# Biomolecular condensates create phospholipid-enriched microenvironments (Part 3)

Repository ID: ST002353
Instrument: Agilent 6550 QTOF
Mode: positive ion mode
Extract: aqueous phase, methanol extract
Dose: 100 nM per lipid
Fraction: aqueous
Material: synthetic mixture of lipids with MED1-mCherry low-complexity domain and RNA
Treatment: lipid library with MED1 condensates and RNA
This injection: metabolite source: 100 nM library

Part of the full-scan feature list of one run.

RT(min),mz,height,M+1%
0.64,224.165,3.0e4,-
0.64,280.191,2.8e4,-
0.64,214.086,2.7e4,-
0.64,323.185,2.5e4,-
0.66,195.138,2.7e4,-
0.66,354.286,2.5e4,-
0.67,236.165,3.4e4,-
0.67,239.163,2.9e4,-
0.69,308.188,2.4e4,-
0.69,299.223,2.3e4,-
0.70,253.264,3.3e4,-
0.70,203.106,3.0e4,-
0.70,322.295,2.5e4,-
0.70,299.258,2.4e4,-
0.70,308.279,2.3e4,-
0.74,313.238,2.5e4,-
0.80,641.108,3.3e4,-
0.82,143.082,3.7e4,-
0.85,196.170,3.0e4,-
0.95,934.640,3.7e4,-
0.95,706.453,2.3e4,-
0.97,491.292,2.7e4,-
0.99,347.319,2.4e4,-
1.00,444.299,3.3e4,-
1.00,361.334,2.7e4,-
1.00,430.283,2.6e4,-
1.00,380.338,2.3e4,-
1.00,405.358,2.2e4,-
1.02,333.304,2.2e4,-
1.02,377.327,2.1e4,-
1.04,344.229,1.7e4,-
1.05,424.365,3.3e4,-
1.05,590.394,2.3e4,-
1.05,341.270,2.2e4,-
1.07,325.273,3.0e4,-
1.07,267.196,2.7e4,-
1.07,372.239,2.6e4,-
1.07,353.305,2.0e4,-
1.09,312.188,3.6e4,-
1.09,317.056,2.6e4,-
1.09,553.275,1.9e4,-
1.09,634.420,1.8e4,-
1.09,253.215,1.6e4,-
1.10,311.257,3.7e4,-
1.10,339.289,2.3e4,-
1.10,349.346,2.0e4,-
1.10,253.179,1.9e4,-
1.10,322.317,1.8e4,-
1.10,278.182,1.8e4,-
1.10,183.102,1.7e4,-
1.10,328.212,1.6e4,-
1.10,244.191,1.5e4,-
1.10,369.301,1.5e4,-
1.12,276.195,3.5e4,-
1.12,207.066,3.4e4,-
1.12,149.060,2.9e4,-
1.12,249.185,2.9e4,-
1.12,327.289,2.6e4,-
1.12,236.128,2.5e4,-
1.12,309.171,2.2e4,-
1.12,330.265,2.2e4,-
1.12,355.320,2.0e4,-
1.12,363.362,1.8e4,-
1.12,284.295,1.8e4,-
1.12,267.229,1.8e4,-
1.12,210.117,1.7e4,-
1.12,325.309,1.7e4,-
1.12,369.336,1.7e4,-
1.12,344.282,1.6e4,-
1.12,256.263,1.6e4,-
1.12,287.227,1.5e4,-
1.12,254.141,1.5e4,-
1.14,533.356,3.2e4,-
1.14,678.446,2.0e4,-
1.14,243.195,1.7e4,-
1.14,343.287,1.5e4,-
1.15,623.328,3.7e4,-
1.15,556.445,3.6e4,-
1.19,354.286,2.1e4,-
1.19,301.239,2.0e4,-
1.20,370.259,3.2e4,-
1.20,283.263,3.1e4,-
1.20,285.207,3.1e4,-
1.20,901.237,3.1e4,-
1.20,299.258,2.7e4,-
1.20,223.169,2.3e4,-
1.20,341.305,2.3e4,-
1.20,196.170,2.2e4,-
1.20,211.133,2.0e4,-
1.20,199.134,2.0e4,-
1.20,167.107,1.9e4,-
1.20,308.188,1.9e4,-
1.20,346.259,1.8e4,-
1.20,265.252,1.7e4,-
1.20,272.223,1.7e4,-
1.22,297.279,3.6e4,-
1.22,213.149,3.3e4,-
1.22,271.191,3.3e4,-
1.22,313.273,3.3e4,-
1.22,129.066,3.3e4,-
1.22,342.228,3.2e4,-
1.22,195.138,3.2e4,-
1.22,313.237,3.2e4,-
1.22,239.162,3.1e4,-
1.22,299.222,3.0e4,-
1.22,257.176,2.9e4,-
1.22,285.242,2.9e4,-
1.22,323.186,2.6e4,-
1.22,243.160,2.6e4,-
1.22,327.254,2.6e4,-
1.22,229.144,2.6e4,-
1.22,271.227,2.4e4,-
1.22,280.191,2.4e4,-
1.22,322.132,2.3e4,-
1.22,246.171,2.3e4,-
1.22,222.121,2.2e4,-
1.22,314.271,2.2e4,-
1.22,181.122,2.2e4,-
1.22,203.106,2.2e4,-
1.22,257.211,2.1e4,-
1.22,161.096,2.0e4,-
1.22,230.175,2.0e4,-
1.22,322.295,2.0e4,-
1.22,775.593,2.0e4,-
1.22,308.280,2.0e4,-
1.22,372.315,1.9e4,-
1.22,251.200,1.9e4,-
1.22,286.239,1.9e4,-
1.22,342.302,1.9e4,-
1.22,328.286,1.8e4,-
1.22,289.250,1.8e4,-
1.22,163.075,1.8e4,-
1.22,358.297,1.7e4,-
1.22,374.290,1.7e4,-
1.22,267.160,1.7e4,-
1.24,381.986,3.1e4,-
1.24,355.285,2.4e4,-
1.24,305.271,1.9e4,-
1.24,300.255,1.9e4,-
1.24,360.275,1.7e4,-
1.24,259.156,1.7e4,-
1.27,853.378,2.9e4,-
1.28,1180.468,1.4e4,-
1.32,31.497,1.9e4,-
1.32,1342.926,1.8e4,104
1.32,683.314,1.5e4,-
1.32,655.284,1.3e4,-
1.32,30.553,1.2e4,-
1.32,30.611,1.2e4,-
1.32,31.437,1.2e4,-
1.32,1336.575,9.7e3,180
1.32,221.153,8.0e3,-
1.32,708.512,7.3e3,-
1.32,548.504,6.4e3,-
1.33,902.897,3.1e4,-
1.33,623.386,2.7e4,45
1.33,695.444,2.2e4,46
1.33,31.556,1.8e4,-
1.33,31.616,1.5e4,-
1.33,586.439,1.4e4,-
1.33,607.391,1.4e4,40
1.33,475.300,1.2e4,-
1.33,627.251,9.3e3,-
1.33,712.470,8.5e3,-
1.35,547.460,1.1e4,-
1.35,907.350,8.1e3,-
1.35,482.408,7.2e3,-
1.37,487.332,3.4e4,30
1.37,647.459,2.5e4,42
1.37,518.369,2.5e4,29
1.37,611.183,1.0e4,-
1.37,381.337,8.5e3,-
1.37,526.432,7.1e3,-
1.37,351.221,7.0e3,-
1.38,281.248,2.0e4,-
1.38,457.285,1.8e4,-
1.40,133.101,2.5e4,-
1.42,767.507,3.5e4,-
1.42,366.373,2.3e4,-
1.47,173.132,2.9e4,-
1.47,407.301,2.5e4,-
1.50,165.054,3.6e4,-
1.50,282.278,3.5e4,-
1.50,284.294,2.4e4,-
1.52,404.208,3.6e4,-
1.52,334.309,2.9e4,-
1.52,364.342,2.6e4,-
1.52,432.240,2.5e4,-
1.53,263.235,2.9e4,-
1.53,298.274,2.7e4,-
1.53,927.426,2.1e4,-
1.53,414.321,1.9e4,-
1.53,416.216,1.8e4,-
1.53,256.262,1.7e4,-
1.55,249.184,3.4e4,-
1.55,225.194,3.2e4,-
1.55,444.378,3.2e4,-
1.55,272.221,3.0e4,-
1.55,267.195,2.7e4,-
1.55,274.165,2.3e4,-
